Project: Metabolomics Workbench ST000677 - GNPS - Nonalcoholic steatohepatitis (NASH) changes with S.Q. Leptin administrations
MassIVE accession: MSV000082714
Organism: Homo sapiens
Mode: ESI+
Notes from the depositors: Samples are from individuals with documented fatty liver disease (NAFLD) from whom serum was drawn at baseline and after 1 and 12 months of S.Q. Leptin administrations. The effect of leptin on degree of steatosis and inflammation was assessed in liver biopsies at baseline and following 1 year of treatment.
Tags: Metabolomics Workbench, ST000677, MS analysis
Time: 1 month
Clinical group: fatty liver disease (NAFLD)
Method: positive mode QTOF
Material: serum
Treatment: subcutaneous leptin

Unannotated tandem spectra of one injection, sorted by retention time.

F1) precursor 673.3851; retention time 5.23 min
mz,intensity
184.070,999
548.045,117
613.418,740
655.505,383
656.450,255
656.497,957
665.000,385
673.379,905

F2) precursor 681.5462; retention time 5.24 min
mz,intensity
59.063,7
271.210,5
335.177,11
453.130,9
468.483,13
474.463,17
492.479,6
498.484,110
509.187,39
565.250,20
621.320,129
622.309,6
622.479,229
664.477,7
681.555,999

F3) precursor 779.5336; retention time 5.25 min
mz,intensity
184.072,23
514.450,40
514.472,31
514.502,10
617.176,11
638.458,177
695.301,9
697.524,734
779.531,999

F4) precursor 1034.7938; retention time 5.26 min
mz,intensity
413.273,82
414.276,59
514.476,26
599.513,19
638.437,97
638.458,115
643.293,88
644.275,78
644.306,39
697.489,159
697.531,930
697.601,10
698.531,76
713.519,31
893.615,23
1003.933,24
1034.801,999

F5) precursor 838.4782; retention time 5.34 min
mz,intensity
184.072,59
540.484,13
624.502,12
664.464,20
723.533,15
723.552,21
723.590,10
724.537,10
724.564,6
725.550,10
778.491,22
779.488,16
779.554,30
779.641,7
780.550,284
820.496,7
820.545,7
835.840,6
835.984,7
838.484,999

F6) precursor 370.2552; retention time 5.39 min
mz,intensity
69.071,22
71.088,11
81.076,16
86.099,12
88.111,8
91.057,13
95.075,13
118.918,32
125.093,10
162.950,211
167.145,12
180.960,39
184.072,18
201.951,19
222.017,73
240.030,21
262.245,32
262.260,102
335.338,61
353.245,17
353.332,29
353.348,95
361.240,98
361.253,50
370.258,999

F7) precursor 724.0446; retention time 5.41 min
mz,intensity
146.981,27
500.479,27
518.498,23
540.476,769
541.479,259
664.470,999
665.471,438
721.235,21
724.044,110

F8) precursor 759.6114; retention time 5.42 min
mz,intensity
184.073,253
701.562,999

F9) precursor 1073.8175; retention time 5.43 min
mz,intensity
540.473,55
664.473,136
723.540,999
724.545,46
724.589,15
1073.823,686

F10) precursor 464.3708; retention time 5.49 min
mz,intensity
74.097,41
149.021,14
163.111,22
165.090,103
191.112,11
205.123,17
264.269,36
339.345,20
411.366,11
429.374,999
431.090,12
447.358,111

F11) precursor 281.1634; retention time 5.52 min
mz,intensity
57.070,12
121.029,39
122.030,27
123.033,32
149.023,627
150.026,888
151.028,999
205.086,26
206.091,64
207.090,197
248.981,16
281.165,228

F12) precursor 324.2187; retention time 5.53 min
mz,intensity
95.083,28
101.061,16
149.023,661
201.044,12
205.089,212
279.082,26
279.096,10
279.156,557
289.152,21
324.217,999

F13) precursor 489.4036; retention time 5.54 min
mz,intensity
59.061,101
59.072,61
204.987,13
317.103,188
364.357,50
431.373,55
471.408,114
489.405,999

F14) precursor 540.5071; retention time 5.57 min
mz,intensity
59.063,90
215.111,19
261.117,32
491.403,44
496.312,15
505.509,60
523.369,15
523.435,30
523.464,30
540.501,999

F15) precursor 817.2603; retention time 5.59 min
mz,intensity
59.063,57
179.108,66
184.068,67
219.174,175
688.399,81
711.537,49
711.558,25
712.524,49
757.404,85
758.435,51
758.546,34
759.583,119
800.525,350
800.594,70
808.559,18
817.266,999

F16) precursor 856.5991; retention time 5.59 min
mz,intensity
71.056,13
73.080,19
104.106,10
184.073,99
185.070,20
486.293,11
542.286,23
542.335,23
550.362,12
613.469,25
652.473,44
653.454,19
690.496,10
711.552,116
712.533,83
749.575,41
796.485,66
796.559,56
797.478,14
798.564,816
853.799,22
853.847,14
856.593,999

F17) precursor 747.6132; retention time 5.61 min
mz,intensity
184.072,328
469.330,18
689.561,999
729.578,10
747.607,736

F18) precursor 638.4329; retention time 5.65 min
mz,intensity
88.112,158
223.057,19
271.204,17
279.111,8
279.130,9
335.183,28
397.058,7
453.121,34
509.185,104
565.251,86
621.312,602
636.385,7
638.435,999

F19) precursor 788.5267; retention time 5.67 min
mz,intensity
184.073,117
605.456,11
729.445,11
730.541,999

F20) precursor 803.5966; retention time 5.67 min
mz,intensity
184.072,12
203.144,29
204.145,20
219.174,999
220.178,891
221.181,313
413.269,15
620.477,17
674.407,16
729.470,13
730.473,81
744.465,18
785.528,20
786.534,466
800.996,31

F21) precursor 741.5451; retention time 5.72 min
mz,intensity
184.073,26
552.510,9
558.487,98
569.451,10
682.480,191
693.445,17
730.539,156
731.549,12
741.552,999

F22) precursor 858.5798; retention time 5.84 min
mz,intensity
59.063,12
178.123,12
184.073,47
262.049,10
544.341,11
604.280,6
675.525,5
730.544,13
756.552,44
757.559,151
757.613,5
758.562,16
758.582,6
776.513,8
778.527,11
779.545,15
798.520,11
799.529,16
800.583,191
814.520,10
858.578,999

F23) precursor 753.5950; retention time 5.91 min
mz,intensity
184.073,999
185.080,34
542.488,83
543.494,83
548.476,40
569.457,72
619.478,77
620.460,48
620.478,78
666.494,248
667.467,89
667.499,138
694.445,38
694.483,23
703.563,606
703.633,34
704.578,733
725.562,751
726.555,699
727.569,31
735.559,39
743.471,109
744.475,140
744.973,23

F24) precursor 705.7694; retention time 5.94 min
mz,intensity
86.098,22
125.000,51
184.073,999
185.076,580
186.078,308
687.574,117
703.328,75

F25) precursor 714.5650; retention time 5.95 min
mz,intensity
184.073,220
502.501,13
520.503,12
542.492,117
573.486,424
666.481,245
667.480,11
685.589,11
703.575,999
704.585,37

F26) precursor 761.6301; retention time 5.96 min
mz,intensity
184.073,240
703.576,999

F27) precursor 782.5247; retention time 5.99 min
mz,intensity
86.097,33
125.000,77
184.073,999
184.960,44
185.074,61
186.077,27
502.331,55
520.341,90
599.500,32
780.079,229

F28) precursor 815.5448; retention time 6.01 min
mz,intensity
184.073,106
185.076,16
756.559,88
757.560,999
802.538,18
806.571,10

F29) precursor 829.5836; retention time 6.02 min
mz,intensity
624.512,53
645.488,139
646.489,871
769.481,85
770.483,999

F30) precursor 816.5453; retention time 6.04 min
mz,intensity
146.979,11
184.073,116
185.077,26
599.515,11
621.483,57
627.544,98
633.484,53
645.477,45
645.502,21
745.478,92
757.483,47
757.558,128
758.562,999
769.484,87
770.480,13
778.534,11
799.562,16
802.528,13
803.551,15
804.550,668
805.558,61
